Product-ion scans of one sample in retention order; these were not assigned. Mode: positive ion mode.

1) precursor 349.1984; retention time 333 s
(116.931 0.093),
(121.026 0.119),
(149.060 0.096),
(151.098 0.100),
(157.101 0.100),
(163.141 0.107),
(165.054 0.119),
(172.088 0.104),
(291.159 0.096),
(349.195 1.000)

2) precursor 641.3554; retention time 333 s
(125.097 0.289),
(163.111 0.179),
(227.128 0.740),
(397.220 0.558),
(415.231 0.289),
(416.237 0.213),
(453.248 0.715),
(454.256 0.353),
(607.340 0.170),
(623.341 1.000)

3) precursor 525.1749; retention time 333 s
(119.084 0.127),
(125.093 0.178),
(133.062 0.165),
(145.061 0.123),
(177.052 0.123),
(279.193 0.153),
(487.337 0.199),
(493.382 0.140),
(505.356 0.148),
(525.171 1.000)

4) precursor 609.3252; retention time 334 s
(91.054 0.076),
(227.126 0.102),
(287.162 0.099),
(337.103 0.076),
(339.250 0.081),
(572.364 0.089),
(607.350 0.102),
(607.399 0.078),
(607.452 0.110),
(609.321 1.000)

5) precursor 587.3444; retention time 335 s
(125.093 0.315),
(227.125 0.689),
(228.130 0.302),
(243.158 0.187),
(397.216 0.311),
(399.235 1.000),
(415.231 0.387),
(569.328 0.894),
(570.329 0.255),
(571.334 0.255)

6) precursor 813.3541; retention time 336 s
(91.052 0.079),
(117.068 0.077),
(132.087 0.068),
(142.079 0.072),
(187.106 0.068),
(195.113 0.077),
(251.177 0.131),
(633.290 0.077),
(763.801 0.067),
(813.351 1.000)

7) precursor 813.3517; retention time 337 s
(119.084 0.065),
(165.064 0.081),
(185.132 0.088),
(199.111 0.073),
(229.078 0.073),
(251.175 0.109),
(252.181 0.104),
(293.207 0.078),
(811.403 0.081),
(813.352 1.000)

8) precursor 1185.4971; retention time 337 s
(383.233 0.142),
(503.281 0.147),
(826.365 0.120),
(885.392 0.152),
(945.414 0.190),
(1005.417 0.282),
(1006.429 0.130),
(1065.446 0.130),
(1066.451 0.177),
(1185.494 1.000)

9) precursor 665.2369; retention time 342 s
(105.033 0.078),
(337.104 1.000),
(338.109 0.118),
(349.201 0.081),
(351.121 0.843),
(352.124 0.189),
(365.133 0.174),
(662.323 0.086),
(663.329 0.105),
(663.456 0.078)

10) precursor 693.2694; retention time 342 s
(351.120 0.922),
(352.121 0.303),
(365.136 1.000),
(366.140 0.229),
(401.215 0.166),
(451.305 0.130),
(491.344 0.130),
(517.330 0.127),
(677.416 0.123),
(691.343 0.151)

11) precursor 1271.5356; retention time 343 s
(530.299 0.159),
(912.408 0.152),
(971.430 0.170),
(1032.454 0.170),
(1091.455 0.386),
(1151.488 0.300),
(1152.498 0.166),
(1211.501 0.383),
(1212.500 0.224),
(1271.533 1.000)

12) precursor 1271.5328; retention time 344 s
(649.340 0.118),
(791.358 0.147),
(851.366 0.172),
(1031.439 0.127),
(1091.463 0.292),
(1092.474 0.152),
(1151.490 0.272),
(1211.517 0.186),
(1212.509 0.197),
(1271.527 1.000)

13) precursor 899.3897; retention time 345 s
(129.071 0.070),
(248.142 0.065),
(277.191 0.072),
(278.195 0.086),
(337.215 0.122),
(479.246 0.074),
(539.262 0.079),
(599.276 0.136),
(818.384 0.151),
(899.387 1.000)

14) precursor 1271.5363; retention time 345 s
(851.379 0.105),
(971.425 0.149),
(1091.463 0.200),
(1092.471 0.105),
(1093.463 0.100),
(1151.484 0.258),
(1152.496 0.186),
(1211.503 0.264),
(1212.498 0.107),
(1271.530 1.000)

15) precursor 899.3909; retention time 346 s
(105.068 0.202),
(156.086 0.160),
(173.133 0.138),
(183.116 0.156),
(221.119 0.152),
(277.190 0.192),
(599.286 0.177),
(719.330 0.195),
(896.442 0.149),
(899.387 1.000)

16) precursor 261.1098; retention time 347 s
(119.086 0.070),
(137.131 0.065),
(153.129 0.070),
(167.119 0.067),
(197.041 0.059),
(209.151 0.067),
(245.231 0.062),
(248.147 0.073),
(259.123 0.062),
(261.106 1.000)

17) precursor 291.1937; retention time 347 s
(105.034 0.136),
(121.101 0.113),
(153.088 0.202),
(165.089 0.140),
(171.103 0.117),
(177.126 0.125),
(193.124 0.179),
(246.197 0.136),
(263.202 0.202),
(291.190 1.000)

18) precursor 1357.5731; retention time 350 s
(878.399 0.120),
(1117.480 0.175),
(1177.502 0.269),
(1178.507 0.152),
(1237.527 0.290),
(1238.535 0.225),
(1297.540 0.191),
(1297.561 0.198),
(1298.537 0.154),
(1357.568 1.000)

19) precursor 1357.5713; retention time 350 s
(131.088 0.089),
(1117.474 0.126),
(1118.476 0.102),
(1177.516 0.185),
(1178.516 0.135),
(1237.527 0.191),
(1238.529 0.170),
(1297.550 0.191),
(1298.547 0.304),
(1357.566 1.000)

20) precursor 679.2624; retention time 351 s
(183.097 0.044),
(223.098 0.040),
(337.103 0.609),
(338.103 0.132),
(339.113 0.036),
(365.134 1.000),
(366.138 0.410),
(663.412 0.043),
(664.431 0.036),
(677.400 0.099)

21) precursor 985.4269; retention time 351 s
(179.086 0.093),
(194.105 0.124),
(207.116 0.091),
(259.204 0.099),
(565.279 0.169),
(625.295 0.109),
(672.455 0.113),
(981.466 0.124),
(983.479 0.095),
(985.424 1.000)

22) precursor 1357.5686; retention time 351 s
(273.160 0.229),
(1117.479 0.194),
(1177.512 0.247),
(1178.522 0.229),
(1237.517 0.430),
(1238.530 0.405),
(1239.541 0.190),
(1297.543 0.545),
(1298.558 0.369),
(1357.565 1.000)

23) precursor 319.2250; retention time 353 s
(116.995 0.102),
(177.093 0.200),
(178.097 0.162),
(187.136 0.102),
(219.119 0.111),
(301.214 0.541),
(317.133 0.149),
(317.206 0.426),
(317.675 0.111),
(319.223 1.000)

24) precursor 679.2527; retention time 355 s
(335.157 0.043),
(335.214 0.052),
(337.103 1.000),
(337.200 0.047),
(338.109 0.189),
(339.101 0.045),
(365.136 0.506),
(366.138 0.137),
(367.136 0.045),
(677.336 0.074)

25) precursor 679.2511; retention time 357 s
(167.107 0.037),
(334.205 0.033),
(337.103 1.000),
(338.105 0.258),
(339.113 0.064),
(365.135 0.702),
(366.139 0.178),
(458.739 0.036),
(676.429 0.036),
(677.427 0.036)

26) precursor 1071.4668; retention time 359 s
(119.083 0.119),
(135.078 0.107),
(193.098 0.097),
(329.224 0.097),
(389.243 0.115),
(711.341 0.105),
(951.399 0.085),
(1067.506 0.146),
(1068.520 0.125),
(1071.460 1.000)

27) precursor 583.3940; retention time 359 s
(227.138 0.139),
(267.152 0.157),
(319.227 0.135),
(347.182 0.146),
(357.214 0.128),
(365.143 0.131),
(574.890 0.197),
(575.391 0.230),
(581.362 0.182),
(583.392 1.000)

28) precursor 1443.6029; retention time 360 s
(1203.533 0.157),
(1264.524 0.117),
(1265.574 0.111),
(1323.560 0.331),
(1324.558 0.160),
(1383.586 0.308),
(1384.579 0.122),
(1439.703 0.083),
(1440.661 0.105),
(1443.606 1.000)

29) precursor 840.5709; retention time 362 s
(137.061 0.048),
(147.076 0.058),
(207.098 0.049),
(233.189 0.150),
(399.203 0.078),
(774.413 0.058),
(803.442 0.053),
(823.535 0.068),
(837.476 0.070),
(840.569 1.000)

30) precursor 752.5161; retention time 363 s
(107.084 0.085),
(123.112 0.066),
(139.113 0.066),
(163.074 0.144),
(277.088 0.068),
(365.131 0.139),
(735.495 0.090),
(736.493 0.090),
(750.404 0.073),
(752.514 1.000)

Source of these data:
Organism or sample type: Homo sapiens
MS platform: maXis
Material: skin swab
Project: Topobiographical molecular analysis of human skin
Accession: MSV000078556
